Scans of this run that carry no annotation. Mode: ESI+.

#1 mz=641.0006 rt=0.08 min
(182.969; 20), (331.225; 20), (349.228; 23), (499.984; 22), (502.258; 23), (562.007; 27), (582.019; 33), (602.023; 100), (603.022; 56), (641.006; 25)

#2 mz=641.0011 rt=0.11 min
(183.985; 23), (309.061; 23), (349.923; 20), (360.810; 20), (405.174; 21), (539.998; 31), (582.010; 25), (602.016; 100), (603.018; 28), (622.031; 27)

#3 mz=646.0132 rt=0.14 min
(221.230; 10), (354.827; 11), (396.334; 12), (464.396; 12), (470.854; 15), (533.895; 11), (542.015; 11), (607.870; 11), (622.031; 18), (644.009; 100)

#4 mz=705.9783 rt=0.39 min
(84.960; 18), (358.073; 15), (455.973; 20), (582.014; 24), (598.028; 15), (602.018; 100), (604.012; 15), (622.023; 20), (685.977; 30), (705.979; 94)

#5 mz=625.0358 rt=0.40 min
(393.969; 4), (477.988; 8), (540.005; 17), (558.016; 5), (622.028; 100), (623.031; 38)

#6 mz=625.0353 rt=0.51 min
(477.989; 7), (540.006; 15), (558.016; 5), (622.029; 100), (623.030; 31)

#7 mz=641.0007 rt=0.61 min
(169.959; 32), (283.979; 25), (360.870; 29), (395.243; 26), (412.942; 24), (517.998; 33), (527.748; 27), (532.816; 35), (602.022; 100), (603.029; 27)

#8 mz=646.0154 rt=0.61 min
(369.823; 7), (401.031; 7), (430.840; 8), (453.899; 7), (493.815; 7), (498.873; 7), (585.228; 7), (641.206; 8), (644.009; 100), (646.014; 13)

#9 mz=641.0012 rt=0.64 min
(295.205; 28), (307.996; 29), (311.008; 31), (393.864; 25), (443.539; 26), (455.976; 24), (524.783; 33), (587.761; 26), (601.159; 24), (602.021; 100)

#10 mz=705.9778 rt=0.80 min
(84.960; 17), (432.951; 18), (582.021; 28), (602.022; 51), (603.023; 28), (622.027; 23), (644.003; 32), (685.975; 24), (688.017; 17), (705.978; 100)

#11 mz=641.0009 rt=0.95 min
(82.942; 30), (200.918; 31), (286.972; 36), (393.967; 39), (539.987; 31), (602.017; 100), (603.021; 53), (603.769; 30), (622.023; 35), (637.972; 39)

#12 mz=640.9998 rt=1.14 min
(172.099; 18), (371.964; 18), (427.364; 18), (524.355; 21), (529.526; 21), (540.014; 21), (582.016; 37), (597.654; 20), (602.022; 100), (602.134; 18)

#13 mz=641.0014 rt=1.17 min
(206.974; 19), (297.999; 16), (306.936; 15), (394.457; 19), (402.780; 19), (520.012; 17), (582.021; 22), (592.494; 20), (602.018; 100), (622.017; 17)

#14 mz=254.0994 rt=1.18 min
(84.964; 12), (86.944; 11), (87.042; 14), (116.975; 12), (119.039; 13), (121.100; 12), (126.970; 11), (137.046; 100), (198.927; 16), (234.949; 13)

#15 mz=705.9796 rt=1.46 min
(518.017; 16), (521.995; 16), (582.016; 16), (602.021; 78), (603.031; 29), (622.029; 25), (644.005; 74), (685.976; 17), (703.988; 17), (705.980; 100)

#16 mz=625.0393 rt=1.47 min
(393.970; 5), (455.985; 4), (477.989; 7), (540.005; 16), (541.007; 6), (558.016; 5), (622.028; 100), (623.030; 35)

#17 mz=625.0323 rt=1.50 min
(393.970; 4), (477.988; 6), (540.005; 16), (558.015; 5), (622.028; 100), (623.031; 39)

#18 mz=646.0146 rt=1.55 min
(285.943; 11), (405.874; 13), (413.989; 12), (431.096; 12), (453.768; 10), (478.255; 11), (526.702; 11), (553.269; 12), (559.737; 10), (644.009; 100)

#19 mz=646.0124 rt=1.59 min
(258.969; 10), (333.238; 8), (393.868; 9), (462.034; 9), (470.853; 8), (546.821; 10), (598.456; 11), (603.008; 10), (622.028; 11), (644.011; 100)

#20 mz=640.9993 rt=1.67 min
(103.005; 18), (318.999; 18), (466.824; 18), (503.832; 23), (518.000; 20), (526.771; 18), (582.008; 28), (583.047; 21), (584.733; 19), (602.020; 100)

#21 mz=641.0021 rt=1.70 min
(290.984; 15), (331.950; 20), (339.924; 16), (367.453; 16), (422.839; 22), (435.985; 16), (455.983; 21), (539.029; 16), (540.003; 27), (602.024; 100)

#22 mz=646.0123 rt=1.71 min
(332.865; 8), (399.944; 8), (400.891; 8), (514.703; 11), (519.187; 7), (520.003; 13), (553.176; 8), (559.944; 8), (575.672; 9), (644.008; 100)

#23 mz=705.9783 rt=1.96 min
(84.913; 15), (98.975; 13), (300.034; 14), (516.997; 14), (602.020; 51), (603.037; 20), (622.028; 24), (644.004; 36), (645.046; 14), (705.979; 100)

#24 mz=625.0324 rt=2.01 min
(393.970; 5), (455.986; 4), (477.987; 6), (540.005; 16), (558.014; 6), (622.029; 100), (623.031; 34)

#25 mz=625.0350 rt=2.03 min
(393.970; 5), (455.984; 4), (477.989; 7), (540.004; 17), (541.008; 4), (558.015; 6), (622.028; 100), (623.031; 40)

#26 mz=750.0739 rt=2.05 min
(129.051; 100), (130.053; 13), (383.906; 12), (497.298; 14), (565.954; 15), (602.019; 26), (644.007; 14), (685.966; 13), (705.986; 33), (729.945; 15)

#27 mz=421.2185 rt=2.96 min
(110.072; 5), (149.027; 6), (170.998; 6), (182.991; 6), (214.152; 4), (278.107; 4), (357.197; 5), (403.206; 11), (404.211; 7), (421.218; 100)

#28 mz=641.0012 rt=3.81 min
(187.145; 17), (217.007; 15), (510.176; 15), (518.015; 22), (528.909; 16), (540.011; 17), (582.025; 20), (602.021; 100), (602.183; 16), (622.023; 17)

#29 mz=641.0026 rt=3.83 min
(238.078; 12), (330.049; 12), (424.959; 12), (476.002; 18), (526.712; 13), (540.002; 20), (582.021; 15), (602.024; 100), (603.029; 13), (610.403; 13)

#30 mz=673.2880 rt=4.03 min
(172.100; 13), (343.164; 26), (344.172; 100), (345.176; 21), (367.053; 13), (379.393; 11), (469.252; 47), (548.205; 13), (550.206; 13), (673.289; 71)

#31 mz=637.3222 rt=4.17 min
(196.953; 15), (276.997; 16), (343.161; 42), (344.170; 100), (345.171; 17), (443.452; 16), (469.259; 23), (512.242; 16), (602.020; 68), (637.325; 36)

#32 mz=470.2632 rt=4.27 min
(166.087; 31), (180.102; 16), (181.111; 10), (253.192; 10), (285.159; 10), (301.149; 11), (330.155; 16), (345.182; 100), (346.183; 36), (470.263; 53)

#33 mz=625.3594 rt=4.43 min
(393.969; 4), (477.988; 5), (540.005; 13), (541.009; 4), (558.014; 4), (622.029; 100), (623.031; 33)

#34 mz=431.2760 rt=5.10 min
(83.087; 10), (117.080; 12), (157.102; 19), (159.116; 10), (171.123; 14), (200.107; 11), (337.249; 10), (355.263; 21), (429.262; 29), (431.275; 100)

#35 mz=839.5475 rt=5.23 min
(431.268; 100), (432.271; 23), (433.273; 6), (632.399; 12), (632.900; 11), (633.401; 5)

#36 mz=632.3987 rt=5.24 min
(159.114; 12), (355.255; 58), (373.267; 21), (401.245; 12), (411.213; 13), (429.223; 30), (447.233; 68), (448.236; 11), (465.242; 27), (632.398; 100)

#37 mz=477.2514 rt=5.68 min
(137.974; 8), (148.085; 8), (157.032; 9), (176.002; 7), (203.182; 8), (231.093; 8), (431.240; 20), (432.258; 7), (449.255; 100), (450.262; 22)

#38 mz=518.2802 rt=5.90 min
(249.073; 13), (395.225; 20), (413.235; 57), (431.245; 100), (432.248; 45), (449.255; 70), (450.258; 21), (467.267; 59), (468.271; 20), (495.261; 13)

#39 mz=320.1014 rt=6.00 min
(97.990; 14), (109.062; 9), (134.094; 8), (136.935; 9), (176.142; 40), (177.146; 16), (229.063; 8), (252.113; 100), (253.118; 20), (254.113; 33)

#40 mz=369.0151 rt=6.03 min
(85.107; 8), (110.983; 8), (245.949; 7), (262.175; 7), (268.264; 100), (269.268; 12), (271.930; 8), (283.080; 7), (327.979; 8), (354.018; 7)

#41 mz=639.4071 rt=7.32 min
(125.035; 8), (132.985; 6), (164.922; 12), (171.071; 7), (291.276; 6), (357.976; 7), (388.220; 7), (392.163; 7), (553.296; 8), (639.409; 100)

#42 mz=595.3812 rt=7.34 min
(104.110; 6), (151.076; 4), (173.129; 6), (184.933; 5), (198.903; 5), (243.117; 5), (246.112; 5), (269.062; 5), (509.280; 5), (595.381; 100)

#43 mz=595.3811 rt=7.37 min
(112.959; 12), (175.007; 11), (179.152; 14), (189.046; 12), (214.912; 11), (222.014; 12), (254.098; 12), (326.975; 11), (466.847; 13), (595.383; 100)

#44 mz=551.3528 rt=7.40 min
(152.045; 9), (165.089; 7), (169.085; 10), (262.897; 8), (306.812; 10), (359.306; 8), (361.053; 10), (449.932; 8), (485.138; 9), (551.357; 100)

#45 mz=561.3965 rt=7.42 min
(164.929; 6), (168.021; 6), (194.077; 6), (241.036; 6), (293.132; 7), (296.895; 6), (331.206; 6), (345.205; 7), (411.002; 6), (561.396; 100)

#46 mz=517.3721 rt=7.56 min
(113.973; 10), (118.922; 9), (135.077; 11), (164.925; 9), (172.094; 10), (255.068; 9), (269.077; 9), (337.170; 10), (348.014; 9), (517.371; 100)

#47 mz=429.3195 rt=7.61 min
(184.990; 5), (189.087; 5), (205.037; 5), (305.014; 6), (311.295; 14), (312.301; 10), (319.096; 6), (337.203; 5), (411.325; 6), (429.318; 100)

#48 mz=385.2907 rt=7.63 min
(95.098; 10), (107.965; 11), (127.978; 9), (131.089; 12), (155.071; 10), (156.985; 12), (205.040; 11), (309.156; 10), (347.999; 12), (385.290; 100)

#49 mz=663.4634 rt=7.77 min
(159.122; 20), (165.096; 16), (199.046; 13), (229.027; 13), (252.124; 13), (306.878; 15), (315.968; 14), (557.778; 12), (579.237; 21), (663.464; 100)

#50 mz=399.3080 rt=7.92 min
(91.059; 8), (115.965; 9), (116.978; 8), (117.963; 13), (119.965; 8), (161.009; 6), (177.173; 7), (217.106; 6), (245.940; 6), (399.308; 100)

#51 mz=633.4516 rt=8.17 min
(164.921; 12), (176.073; 11), (187.029; 10), (241.137; 10), (254.123; 10), (405.182; 11), (409.942; 10), (465.331; 13), (527.150; 11), (633.453; 100)

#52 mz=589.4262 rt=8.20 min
(132.992; 7), (161.019; 7), (234.941; 7), (292.856; 7), (321.070; 7), (393.210; 12), (407.752; 7), (449.286; 6), (495.650; 7), (589.428; 100)

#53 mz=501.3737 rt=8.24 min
(48.018; 5), (172.097; 7), (193.069; 5), (240.089; 5), (264.964; 5), (326.993; 5), (327.225; 7), (442.766; 5), (499.343; 7), (501.374; 100)

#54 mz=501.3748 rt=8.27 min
(172.099; 9), (208.967; 10), (223.207; 8), (268.116; 8), (293.125; 9), (301.072; 8), (325.116; 8), (391.399; 8), (457.338; 10), (501.374; 100)

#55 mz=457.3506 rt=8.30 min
(81.070; 6), (109.104; 6), (137.007; 6), (149.103; 6), (175.878; 6), (254.075; 8), (412.321; 6), (455.083; 6), (455.187; 11), (457.349; 100)

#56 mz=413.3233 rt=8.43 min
(91.059; 8), (97.066; 12), (155.093; 10), (177.130; 11), (187.154; 9), (247.132; 8), (355.187; 9), (367.278; 8), (395.346; 8), (413.322; 100)

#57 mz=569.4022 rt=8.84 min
(93.069; 14), (99.063; 15), (109.102; 11), (166.081; 10), (166.099; 11), (200.865; 11), (317.270; 12), (322.857; 11), (345.208; 10), (569.401; 100)

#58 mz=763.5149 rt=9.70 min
(101.071; 100), (101.111; 12), (102.072; 10), (162.909; 11), (182.870; 10), (183.126; 14), (229.012; 9), (261.986; 10), (551.320; 11), (607.391; 17)

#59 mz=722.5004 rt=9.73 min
(495.265; 24), (496.267; 10), (551.326; 23), (553.343; 6), (607.393; 22), (608.397; 9), (663.453; 21), (664.456; 7), (685.434; 100), (686.439; 6)

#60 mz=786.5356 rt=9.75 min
(124.087; 100), (125.079; 14), (125.083; 11), (184.879; 8), (551.325; 8), (552.330; 10), (607.385; 9), (608.385; 11), (663.450; 12), (664.470; 9)

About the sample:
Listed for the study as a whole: Homo sapiens, Rattus norvegicus
Mass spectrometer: maXis
Preparation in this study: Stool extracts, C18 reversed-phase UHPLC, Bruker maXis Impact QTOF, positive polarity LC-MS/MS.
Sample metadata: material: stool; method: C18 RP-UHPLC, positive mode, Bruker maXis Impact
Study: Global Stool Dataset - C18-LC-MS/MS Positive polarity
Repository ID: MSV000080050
